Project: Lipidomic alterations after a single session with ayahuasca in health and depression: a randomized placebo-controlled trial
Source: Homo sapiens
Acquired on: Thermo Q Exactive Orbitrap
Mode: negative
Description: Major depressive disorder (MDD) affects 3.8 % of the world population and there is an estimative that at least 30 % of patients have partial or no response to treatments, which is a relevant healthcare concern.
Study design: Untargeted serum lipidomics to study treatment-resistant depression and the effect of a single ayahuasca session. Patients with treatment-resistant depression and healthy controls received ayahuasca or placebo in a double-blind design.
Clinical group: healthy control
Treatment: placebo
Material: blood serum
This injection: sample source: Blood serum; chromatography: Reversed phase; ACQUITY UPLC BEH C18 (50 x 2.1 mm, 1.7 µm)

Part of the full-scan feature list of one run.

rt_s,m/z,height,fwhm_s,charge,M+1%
321,295.264,7.8e4,7,-,-
323,372.865,8.2e4,14,-,-
324,548.257,1.4e5,4,-,-
324,547.311,1.1e5,36,-,-
324,241.181,8.3e4,14,-,-
324,206.980,7.3e4,14,-,-
324,337.236,1.7e5,48,-,-
324,331.140,1.2e5,50,-,-
324,176.981,1.1e5,73,-,-
324,415.234,1.1e5,40,-,-
324,213.015,9.0e4,6,-,-
324,179.071,8.6e4,12,-,-
325,282.971,1.6e5,10,-,-
325,136.863,1.1e5,20,-,-
325,261.134,8.7e4,10,-,-
325,122.025,8.6e4,4,-,-
325,343.176,8.2e4,7,-,-
325,153.092,7.5e4,10,-,-
326,389.493,2.3e5,5,-,-
326,265.148,2.0e5,6,-,-
326,465.273,1.6e5,60,-,-
326,173.045,1.4e5,10,-,-
326,490.873,1.2e5,11,-,-
326,171.066,1.2e5,11,-,-
326,122.033,1.2e5,28,-,-
326,592.281,1.1e5,5,-,-
326,241.144,1.1e5,15,-,-
326,300.263,1.0e5,45,-,-
326,259.119,8.9e4,28,-,-
326,183.005,8.5e4,14,-,-
326,818.588,8.3e4,6,-,-
326,141.170,8.3e4,3,-,-
326,253.144,8.2e4,37,-,-
326,413.221,8.0e4,38,-,-
326,371.171,7.6e4,25,-,-
326,333.156,7.2e4,3,-,-
327,141.011,3.1e5,14,-,-
327,351.221,2.3e5,18,-,-
327,213.026,1.8e5,8,-,-
327,531.284,1.6e5,7,-,-
327,445.258,1.6e5,8,-,-
327,593.277,1.4e5,5,-,-
327,492.247,1.3e5,8,-,-
327,145.087,1.2e5,7,-,-
327,369.301,1.1e5,12,-,-
327,233.979,9.9e4,49,-,-
327,387.203,9.4e4,28,-,-
327,188.972,8.9e4,58,-,-
327,431.029,8.2e4,5,-,-
327,280.974,3.5e5,11,-,-
327,618.299,3.2e5,7,1,57
327,392.265,2.9e5,7,1,37
327,326.188,2.7e5,15,-,-
327,513.302,2.7e5,7,1,33
327,541.323,2.1e5,7,-,-
327,228.045,2.1e5,14,-,-
327,207.012,1.9e5,14,-,-
327,381.337,1.4e5,15,-,-
327,412.981,1.3e5,4,-,-
327,510.328,1.2e5,8,-,-
327,585.510,1.1e5,4,-,-
327,301.166,1.1e5,31,-,-
327,209.004,1.0e5,17,-,-
327,185.028,1.0e5,6,-,-
327,183.033,1.0e5,6,-,-
327,218.963,1.0e5,53,-,-
327,140.986,9.5e4,35,-,-
327,217.108,8.9e4,48,-,-
327,259.155,8.6e4,48,-,-
327,187.134,8.5e4,50,-,-
327,616.325,8.4e4,11,-,-
328,591.280,2.9e5,4,-,-
328,467.286,2.5e5,31,-,-
328,389.083,2.1e5,4,-,-
328,494.341,1.4e5,10,-,-
328,216.916,1.3e5,15,-,-
328,357.192,1.3e5,20,-,-
328,159.976,1.2e5,12,-,-
328,372.275,1.2e5,4,-,-
328,126.987,1.2e5,11,-,-
328,243.160,9.8e4,46,-,-
328,231.087,8.8e4,42,-,-
328,301.077,8.8e4,4,-,-
328,336.952,8.0e4,50,-,-
329,471.281,2.6e5,10,-,-
329,100.934,1.8e5,11,-,-
329,217.086,1.3e5,11,-,-
329,532.981,1.3e5,20,-,-
329,273.134,1.3e5,28,-,-
329,168.030,1.2e5,44,-,-
329,452.072,1.1e5,12,-,-
329,163.040,1.1e5,27,-,-
329,329.161,1.1e5,58,-,-
329,229.108,1.0e5,11,-,-
329,423.385,8.2e4,16,-,-
330,327.181,1.4e5,9,-,-
330,299.150,1.2e5,12,-,-
330,417.322,1.1e5,34,-,-
330,157.051,1.1e5,25,-,-
330,245.103,7.8e4,17,-,-
331,171.020,1.3e5,20,-,-
331,327.254,1.0e5,5,-,-
331,117.056,8.2e4,33,-,-
332,142.910,1.1e5,15,-,-
332,159.103,1.0e5,76,-,-
332,300.263,1.0e5,6,-,-
332,818.589,8.0e4,17,-,-
332,147.013,7.2e4,3,-,-
332,215.165,7.2e4,12,-,-
332,333.156,7.2e4,7,-,-
333,146.960,1.4e5,4,-,-
333,125.900,1.2e5,32,-,-
333,255.124,9.4e4,41,-,-
333,131.061,7.9e4,4,-,-
333,213.016,7.8e4,3,-,-
334,330.956,1.5e5,17,-,-
334,217.017,1.3e5,9,-,-
334,318.037,8.2e4,11,-,-
335,188.011,8.4e4,7,-,-
335,169.017,8.4e4,10,-,-
335,141.012,2.8e5,23,-,-
335,147.963,2.1e5,116,-,-
335,146.960,1.5e5,34,-,-
335,255.961,8.9e4,25,-,-
335,234.929,7.6e4,22,-,-
336,660.349,1.1e5,8,-,-
336,375.166,1.0e5,15,-,-
336,408.870,9.2e4,18,-,-
336,406.936,9.0e4,14,-,-
336,285.135,8.4e4,7,-,-
336,157.036,8.2e4,22,-,-
337,442.980,1.5e5,59,-,-
337,140.972,1.2e5,17,-,-
337,513.303,9.9e4,7,-,-
337,299.186,8.4e4,4,-,-
337,403.197,7.9e4,9,-,-
337,301.078,7.3e4,8,-,-
337,298.156,7.2e4,6,-,-
338,290.906,9.4e4,7,-,-
339,141.062,1.3e5,27,-,-
339,391.315,1.1e5,21,-,-
339,508.813,7.8e4,15,-,-
339,259.155,7.1e4,10,-,-
340,194.928,9.1e4,48,-,-
340,283.192,7.2e4,9,-,-
340,216.989,1.6e5,20,-,-
340,616.325,8.5e4,5,-,-
341,147.013,8.2e4,12,-,-
341,376.944,7.8e4,9,-,-
341,175.098,7.6e4,15,-,-
342,251.148,8.9e4,7,-,-
342,223.798,7.0e4,14,-,-
343,217.014,3.2e5,131,-,-
343,249.150,8.8e4,128,-,-
343,223.028,1.1e5,12,-,-
343,142.012,1.0e5,87,-,-
343,428.915,6.9e4,10,-,-
344,225.113,7.7e4,12,-,-
344,492.962,7.3e4,12,-,-
345,415.307,2.4e5,6,-,-
345,412.950,7.8e4,20,-,-
345,287.045,7.6e4,17,-,-
345,217.017,1.6e5,9,-,-
345,201.077,1.1e5,26,-,-
345,369.301,9.3e4,96,-,-
345,227.092,8.1e4,14,-,-
346,465.342,1.8e5,36,-,-
346,216.917,1.5e5,27,-,-
346,689.557,1.5e5,7,1,68
346,301.011,1.2e5,23,-,-
346,217.091,1.1e5,9,-,-
346,276.931,1.1e5,18,-,-
346,141.063,1.1e5,11,-,-
346,351.252,1.0e5,4,-,-
346,341.197,7.6e4,4,-,-
346,256.958,7.4e4,9,-,-
346,522.239,7.0e4,8,-,-
347,421.299,1.6e5,7,-,-
347,523.256,1.3e5,7,-,-
347,125.043,8.7e4,9,-,-
347,169.017,8.2e4,17,-,-
347,539.346,7.9e4,13,-,-
347,216.985,7.5e4,8,-,-
348,248.080,1.3e5,18,-,-
348,216.916,1.2e5,11,-,-
348,572.804,8.2e4,12,-,-
348,131.061,8.0e4,4,-,-
348,141.026,8.5e4,26,-,-
348,457.230,7.8e4,4,-,-
350,148.970,3.0e5,117,-,-
350,223.028,1.0e5,14,-,-
350,246.994,9.2e4,36,-,-
350,343.176,7.0e4,7,-,-
350,371.207,6.9e4,7,-,-
351,140.972,1.4e5,23,-,-
351,163.040,1.0e5,31,-,-
351,123.056,8.2e4,11,-,-
351,619.300,7.9e4,20,-,-
351,223.799,7.5e4,6,-,-
351,512.838,7.5e4,15,-,-
351,313.239,7.0e4,21,-,-
351,231.087,8.0e4,8,-,-
351,290.906,7.7e4,15,-,-
351,319.034,7.0e4,4,-,-
352,465.334,1.0e5,4,-,-
352,219.999,9.3e4,60,-,-
352,249.150,9.2e4,5,-,-
352,253.144,8.6e4,11,-,-
352,230.028,8.4e4,44,-,-
352,259.155,7.9e4,4,-,-
352,147.013,7.6e4,39,-,-
352,415.234,7.3e4,18,-,-
352,300.263,7.3e4,18,-,-
352,431.229,7.1e4,16,-,-
353,131.071,1.0e5,76,-,-
353,116.080,9.1e4,21,-,-
354,146.971,1.3e5,108,-,-
355,237.951,9.0e4,31,-,-
355,358.952,7.2e4,9,-,-
356,289.909,1.6e5,61,-,-
356,522.239,9.4e4,9,-,-
356,410.162,7.6e4,44,-,-
356,364.928,9.9e4,80,-,-
356,490.873,8.7e4,29,-,-
356,206.980,7.5e4,9,-,-
357,372.866,9.4e4,117,-,-
357,149.061,7.9e4,67,-,-
358,141.011,2.8e5,24,-,-
358,140.986,8.5e4,34,-,-
358,194.928,7.6e4,28,-,-
358,279.039,7.0e4,7,-,-
359,415.306,1.9e5,9,-,-
359,140.973,1.1e5,5,-,-
359,543.230,7.7e4,15,-,-
359,229.045,7.1e4,31,-,-
359,393.905,1.2e5,25,-,-
359,408.870,9.3e4,33,-,-
359,301.166,8.1e4,37,-,-
359,189.007,7.6e4,26,-,-
359,131.061,7.5e4,8,-,-
360,568.227,7.8e4,10,-,-
360,231.087,7.6e4,7,-,-
361,412.874,8.5e4,69,-,-
361,123.056,8.3e4,9,-,-
363,309.280,2.4e5,7,-,-
363,310.283,1.1e5,4,-,-
363,259.155,8.3e4,7,-,-
363,469.311,7.8e4,11,-,-
364,173.045,1.0e5,16,-,-
364,391.316,9.2e4,50,-,-
364,492.246,9.1e4,43,-,-
364,127.076,8.3e4,30,-,-
365,141.011,2.7e5,16,-,-
365,508.357,7.4e4,38,-,-
366,209.004,8.7e4,33,-,-
366,290.906,8.7e4,33,-,-
366,169.017,8.2e4,6,-,-
367,175.098,9.1e4,10,-,-
367,251.148,8.5e4,53,-,-
367,146.918,7.3e4,144,-,-
367,315.181,7.1e4,4,-,-
368,480.309,2.6e5,7,-,-
368,591.280,9.0e4,13,-,-
368,389.182,8.8e4,11,-,-
368,357.192,8.5e4,87,-,-
368,543.229,8.2e4,10,-,-
368,231.943,7.7e4,7,-,-
368,331.176,7.5e4,16,-,-
369,569.223,7.1e4,12,-,-
369,217.018,1.5e5,10,-,-
369,407.265,9.8e4,70,-,-
369,206.980,7.2e4,7,-,-
369,465.352,7.2e4,7,-,-
370,270.899,1.4e5,71,-,-
371,217.090,1.3e5,4,-,-
371,216.985,8.6e4,22,-,-
371,147.014,7.4e4,9,-,-
371,512.838,7.1e4,5,-,-
371,293.945,7.0e4,7,-,-
372,197.963,2.2e5,93,-,-
372,604.362,1.1e5,9,-,-
372,445.243,9.1e4,7,-,-
372,153.092,7.0e4,5,-,-
372,111.020,9.7e4,8,-,-
372,182.989,7.7e4,13,-,-
373,336.894,1.2e5,47,-,-
373,381.337,1.1e5,52,-,-
373,418.913,9.7e4,15,-,-
373,183.005,8.3e4,27,-,-
373,412.951,7.7e4,39,-,-
374,431.228,1.0e5,23,-,-
374,451.875,7.9e4,5,-,-
375,547.311,9.4e4,26,-,-
375,140.974,7.6e4,4,-,-
375,572.805,7.5e4,9,-,-
375,428.915,7.9e4,13,-,-
375,259.155,7.5e4,32,-,-
376,469.312,7.5e4,12,-,-
376,257.176,7.5e4,15,-,-
377,145.087,8.2e4,63,-,-
377,619.300,8.0e4,7,-,-
377,213.113,7.5e4,7,-,-
377,315.181,7.1e4,7,-,-
377,206.980,7.0e4,5,-,-
377,125.900,1.4e5,9,-,-
377,396.146,7.3e4,18,-,-
378,141.011,3.0e5,20,-,-
378,217.086,1.2e5,4,-,-
378,229.144,8.6e4,92,-,-
378,255.124,8.3e4,20,-,-
379,614.984,1.2e5,42,-,-
379,257.140,1.0e5,29,-,-
380,236.953,1.4e5,82,-,-
380,140.972,1.3e5,25,-,-
380,215.165,9.1e4,7,-,-
380,403.306,3.4e5,7,1,24
380,146.960,1.6e5,12,-,-
380,216.989,1.4e5,63,-,-
380,424.856,1.1e5,30,-,-
380,298.247,7.4e4,8,-,-
380,327.254,7.1e4,17,-,-
380,817.579,7.0e4,15,-,-
381,347.878,9.0e4,76,-,-
381,336.952,8.1e4,8,-,-
383,366.886,2.6e5,113,-,-
383,217.017,1.2e5,7,-,-
383,389.182,8.7e4,4,-,-
383,547.312,8.1e4,8,-,-
383,465.280,1.1e5,24,-,-
383,248.080,1.1e5,52,-,-
383,116.080,8.3e4,67,-,-
383,415.197,8.0e4,20,-,-
383,418.913,7.9e4,4,-,-
383,371.170,7.6e4,30,-,-
384,188.898,2.4e5,116,-,-
384,216.916,1.2e5,14,-,-
384,171.066,1.1e5,28,-,-
384,318.037,9.5e4,51,-,-
384,406.936,9.3e4,53,-,-
384,387.203,9.0e4,31,-,-
384,358.951,7.7e4,20,-,-
384,231.087,7.2e4,17,-,-
385,125.900,1.3e5,8,-,-
385,140.973,1.1e5,15,-,-
385,433.955,1.0e5,65,-,-
385,280.236,9.9e4,40,-,-
385,345.156,9.3e4,20,-,-
385,229.108,9.0e4,41,-,-
385,490.873,7.4e4,28,-,-
385,185.028,7.2e4,9,-,-
386,217.108,9.7e4,31,-,-
386,259.119,8.4e4,20,-,-
386,457.998,8.5e4,43,-,-
387,361.012,1.1e5,52,-,-
387,147.013,8.1e4,58,-,-
387,223.798,7.8e4,26,-,-
387,343.176,7.6e4,29,-,-
388,111.020,9.8e4,22,-,-
388,218.963,9.7e4,15,-,-
388,131.061,8.5e4,5,-,-
388,206.980,8.1e4,10,-,-
388,215.165,7.2e4,12,-,-
389,469.885,1.7e5,50,-,-
389,221.800,7.1e4,7,-,-
390,157.036,9.4e4,9,-,-
390,391.306,9.0e4,23,-,-
390,361.187,8.3e4,20,-,-
390,188.972,8.1e4,30,-,-
390,213.016,7.7e4,4,-,-
390,389.182,8.6e4,8,-,-
390,189.007,7.6e4,10,-,-
390,625.237,7.0e4,9,-,-
391,522.239,8.1e4,20,-,-
391,169.017,8.0e4,21,-,-
391,231.943,8.0e4,14,-,-
392,424.856,8.7e4,44,-,-
393,141.011,2.4e5,9,-,-
393,118.041,1.1e5,112,-,-
393,113.024,7.6e4,4,-,-
393,147.970,7.6e4,27,-,-
393,153.092,7.9e4,9,-,-
393,301.078,7.4e4,12,-,-
393,213.113,7.2e4,5,-,-
394,300.081,1.0e5,17,-,-
394,286.951,8.9e4,47,-,-
395,141.062,1.3e5,18,-,-
395,378.985,1.1e5,63,-,-
395,231.087,8.8e4,10,-,-
395,131.061,7.5e4,18,-,-
395,331.176,7.1e4,7,-,-
396,311.296,1.6e5,9,-,-
396,255.124,8.1e4,17,-,-
396,316.925,7.3e4,9,-,-
396,171.066,7.2e4,17,-,-
397,580.362,1.3e5,9,-,-
397,280.237,8.8e4,7,-,-
397,189.007,7.4e4,16,-,-
397,176.981,7.1e4,5,-,-
398,465.342,1.6e5,18,-,-
399,141.011,2.8e5,13,-,-
